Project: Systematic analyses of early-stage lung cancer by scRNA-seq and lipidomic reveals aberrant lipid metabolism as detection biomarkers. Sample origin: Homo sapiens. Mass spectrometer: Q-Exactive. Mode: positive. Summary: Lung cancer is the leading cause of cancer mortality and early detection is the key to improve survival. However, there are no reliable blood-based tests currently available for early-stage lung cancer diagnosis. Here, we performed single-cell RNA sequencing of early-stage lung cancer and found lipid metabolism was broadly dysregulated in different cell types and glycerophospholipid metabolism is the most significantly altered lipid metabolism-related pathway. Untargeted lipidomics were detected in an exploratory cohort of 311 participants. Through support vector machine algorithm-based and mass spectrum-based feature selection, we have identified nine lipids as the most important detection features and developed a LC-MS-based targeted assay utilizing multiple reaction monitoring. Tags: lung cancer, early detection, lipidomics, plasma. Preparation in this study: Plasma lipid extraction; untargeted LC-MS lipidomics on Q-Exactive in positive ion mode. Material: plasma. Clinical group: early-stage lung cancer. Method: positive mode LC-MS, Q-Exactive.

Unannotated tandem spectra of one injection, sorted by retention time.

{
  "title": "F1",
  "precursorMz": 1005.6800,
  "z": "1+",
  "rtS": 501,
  "peaks": [[713.5279, 5], [198.0880, 2], [185.0772, 6], [184.0738, 100], [150.1556, 1], [146.9826, 2], [127.0047, 1], [125.0001, 11], [104.1077, 2], [91.9346, 3], [91.9285, 7], [86.0971, 33], [82.0386, 1], [71.0737, 3]]
}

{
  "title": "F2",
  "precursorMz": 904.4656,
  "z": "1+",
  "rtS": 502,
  "peaks": [[845.3834, 7], [612.4641, 6], [611.4662, 15], [419.2549, 1], [185.0775, 5], [184.0737, 100], [157.0128, 1], [146.9820, 20], [125.0000, 10], [104.1073, 2], [95.0855, 1], [91.9326, 9], [86.0972, 33], [71.0737, 2]]
}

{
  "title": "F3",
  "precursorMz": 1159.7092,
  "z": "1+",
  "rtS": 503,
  "peaks": [[1159.7067, 100], [882.5231, 2], [881.5207, 4], [647.3633, 2], [259.1710, 2], [219.1748, 13], [203.1440, 2], [184.0739, 17], [163.1126, 2], [128.9710, 3], [128.8598, 4], [128.8492, 2], [91.9310, 8], [86.0974, 6]]
}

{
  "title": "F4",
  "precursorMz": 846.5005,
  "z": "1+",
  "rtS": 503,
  "peaks": [[846.5005, 10], [626.4786, 1], [527.0424, 1], [514.6171, 1], [299.2174, 1], [185.0766, 6], [184.0737, 100], [125.0002, 12], [91.9352, 2], [91.9290, 9], [86.0971, 24], [71.0738, 2], [60.0818, 4], [59.0611, 4]]
}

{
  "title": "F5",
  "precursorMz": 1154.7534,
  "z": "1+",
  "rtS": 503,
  "peaks": [[415.1755, 3], [260.1727, 10], [259.1694, 100], [259.1479, 2], [219.1741, 5], [217.1590, 1], [203.1068, 18], [188.0831, 5], [184.0735, 13], [163.1122, 5], [161.0963, 3], [125.0001, 2], [107.0497, 4], [86.0970, 6]]
}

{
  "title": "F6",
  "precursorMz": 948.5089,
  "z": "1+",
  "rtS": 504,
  "peaks": [[948.5037, 20], [912.5281, 4], [890.5410, 4], [198.0893, 4], [185.0770, 4], [184.0737, 100], [125.0002, 14], [104.1077, 3], [98.9848, 1], [91.9331, 1], [86.0972, 25], [71.0737, 2]]
}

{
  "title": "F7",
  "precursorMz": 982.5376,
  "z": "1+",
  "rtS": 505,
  "peaks": [[982.5480, 9], [965.5850, 1], [946.5504, 3], [259.1705, 2], [198.0892, 2], [185.0773, 6], [184.0737, 100], [125.0002, 13], [104.1074, 2], [98.9849, 2], [91.9292, 3], [86.0972, 22], [71.0737, 3]]
}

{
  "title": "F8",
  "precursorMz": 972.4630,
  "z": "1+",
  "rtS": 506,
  "peaks": [[972.4634, 13], [936.4827, 1], [185.0772, 6], [184.0737, 100], [125.0001, 13], [104.1076, 2], [98.9850, 2], [91.9305, 5], [87.1005, 1], [86.0972, 23], [71.0736, 3]]
}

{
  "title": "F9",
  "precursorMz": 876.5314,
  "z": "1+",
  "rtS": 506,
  "peaks": [[876.5343, 12], [698.1196, 1], [657.5068, 2], [642.2328, 1], [563.1195, 1], [457.0562, 1], [212.0539, 1], [185.0773, 2], [184.0736, 100], [124.9999, 11], [97.8540, 1], [91.9307, 1], [86.0972, 24], [71.0738, 1]]
}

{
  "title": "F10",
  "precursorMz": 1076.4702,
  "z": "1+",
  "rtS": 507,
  "peaks": [[1076.4659, 15], [1041.4867, 1], [1040.4877, 5], [1004.5074, 1], [404.9725, 1], [198.0894, 2], [185.0775, 5], [184.0737, 100], [125.0002, 16], [104.1076, 2], [98.9849, 2], [91.9342, 4], [91.9279, 4], [86.0971, 24]]
}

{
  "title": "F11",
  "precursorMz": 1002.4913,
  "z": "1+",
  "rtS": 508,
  "peaks": [[1002.4932, 22], [967.5222, 5], [966.5260, 2], [943.4398, 2], [712.5056, 1], [711.5155, 13], [390.8115, 1], [185.0771, 6], [184.0737, 100], [146.9822, 2], [125.0002, 15], [91.9306, 1], [86.0971, 27], [71.0738, 2]]
}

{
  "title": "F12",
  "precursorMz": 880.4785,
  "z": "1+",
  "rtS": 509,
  "peaks": [[880.4793, 11], [493.3534, 5], [185.0771, 5], [184.0736, 100], [125.0001, 11], [91.9345, 1], [91.9283, 3], [86.0971, 20]]
}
